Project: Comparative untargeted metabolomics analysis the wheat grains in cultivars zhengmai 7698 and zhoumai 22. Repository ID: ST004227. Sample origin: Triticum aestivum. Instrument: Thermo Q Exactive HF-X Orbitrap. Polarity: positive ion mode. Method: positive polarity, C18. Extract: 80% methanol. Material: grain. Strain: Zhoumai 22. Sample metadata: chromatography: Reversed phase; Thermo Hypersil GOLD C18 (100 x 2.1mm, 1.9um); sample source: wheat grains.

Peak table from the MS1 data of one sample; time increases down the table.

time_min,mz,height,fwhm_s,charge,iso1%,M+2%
1.29,501.038,3.9e6,4,-,-,-
1.30,243.184,1.8e7,3,-,-,-
1.30,216.063,1.0e7,4,-,-,-
1.30,476.161,7.7e6,4,1,18,-
1.30,139.039,5.0e6,4,-,-,-
1.30,335.074,5.0e6,4,-,-,-
1.30,272.977,4.8e6,3,-,-,-
1.30,369.998,3.8e6,3,-,-,-
1.31,432.171,1.7e7,3,1,20,-
1.31,431.999,1.1e7,3,-,-,-
1.31,322.969,8.0e6,3,-,-,-
1.31,113.000,7.2e6,3,-,-,-
1.31,295.114,6.1e6,3,-,-,-
1.31,277.140,5.6e6,3,-,-,-
1.31,129.055,5.4e6,3,-,-,-
1.31,293.084,5.3e6,4,-,-,-
1.31,333.070,5.1e6,3,-,-,-
1.31,132.066,5.0e6,4,-,-,-
1.31,105.104,4.7e6,4,-,-,-
1.31,432.222,4.6e6,3,-,-,-
1.31,250.092,4.4e6,3,-,-,-
1.31,461.046,4.2e6,4,-,-,-
1.32,279.048,2.1e7,4,1,10,-
1.32,441.177,1.4e7,3,-,-,-
1.32,125.000,1.2e7,4,-,-,-
1.32,183.087,1.2e7,3,-,-,-
1.32,203.053,1.0e7,4,-,-,-
1.32,247.058,1.0e7,2,-,-,-
1.32,285.014,9.8e6,3,-,-,-
1.32,165.076,7.8e6,4,-,-,-
1.32,235.022,6.9e6,3,-,-,-
1.32,236.993,6.9e6,3,-,-,-
1.32,553.169,5.6e6,3,-,-,-
1.32,358.175,5.0e6,2,-,-,-
1.32,259.093,4.9e6,3,-,-,-
1.32,186.017,4.8e6,1,-,-,-
1.32,291.130,4.6e6,3,-,-,-
1.32,263.074,4.5e6,3,-,-,-
1.32,259.108,4.3e6,3,-,-,-
1.32,316.117,4.3e6,2,-,-,-
1.32,111.044,4.2e6,5,-,-,-
1.32,223.972,4.2e6,2,-,-,-
1.32,515.213,2.0e7,2,1,17,-
1.32,205.068,1.5e7,3,-,-,-
1.32,191.032,1.3e7,3,-,-,-
1.32,309.129,1.2e7,4,-,-,-
1.32,215.018,1.1e7,3,-,-,-
1.32,234.097,8.6e6,6,-,-,-
1.32,383.095,8.1e6,2,-,-,-
1.32,175.058,6.7e6,3,-,-,-
1.32,177.062,6.4e6,6,-,-,-
1.32,135.065,4.7e6,5,-,-,-
1.32,117.055,4.5e6,2,-,-,-
1.32,277.032,3.8e6,3,-,-,-
1.33,252.108,8.5e6,11,-,-,-
1.33,292.198,8.0e6,3,-,-,-
1.33,206.103,6.0e6,5,-,-,-
1.33,206.046,5.2e6,3,-,-,-
1.33,331.116,4.7e6,2,-,-,-
1.33,153.076,4.5e6,8,-,-,-
1.34,301.143,7.3e6,3,-,-,-
1.34,306.213,4.2e6,3,-,-,-
1.34,413.145,1.2e7,2,-,-,-
1.34,301.152,7.9e6,2,-,-,-
1.34,339.098,5.4e6,2,-,-,-
1.34,492.267,5.1e6,2,-,-,-
1.34,221.499,4.1e6,2,-,-,-
1.35,221.503,1.1e7,4,-,-,-
1.35,549.213,5.7e6,3,-,-,-
1.35,507.279,1.3e7,1,-,-,-
1.35,564.214,1.2e7,2,-,-,-
1.35,469.323,1.1e7,1,-,-,-
1.35,104.071,5.1e6,4,-,-,-
1.36,439.142,1.6e7,2,-,-,-
1.36,489.115,1.3e7,6,-,-,-
1.36,166.053,1.2e7,5,-,-,-
1.36,236.162,9.3e6,4,-,-,-
1.36,520.224,4.5e6,1,-,-,-
1.36,660.210,4.5e6,1,-,-,-
1.36,1390.880,4.1e6,3,-,-,-
1.36,637.230,2.9e7,6,1,19,-
1.36,814.281,8.5e6,3,1,37,-
1.36,799.282,5.1e6,2,-,-,-
1.36,116.046,4.4e6,2,-,-,-
1.36,300.962,3.9e6,5,-,-,-
1.36,382.191,3.9e6,3,-,-,-
1.36,506.208,3.8e6,2,-,-,-
1.37,594.224,1.8e7,4,-,-,-
1.37,118.429,1.2e7,3,-,-,-
1.37,117.745,1.2e7,2,-,-,-
1.37,221.506,1.0e7,3,-,-,-
1.37,638.210,6.5e6,6,-,-,-
1.37,490.177,2.9e7,4,1,19,-
1.37,432.171,2.5e7,4,1,19,-
1.37,608.239,1.9e7,4,1,25,-
1.37,624.235,8.2e6,3,-,-,-
1.37,501.167,5.1e6,3,-,-,-
1.38,248.113,1.9e7,5,1,10,-
1.38,122.071,1.7e7,6,-,-,-
1.38,306.202,1.7e7,4,-,-,-
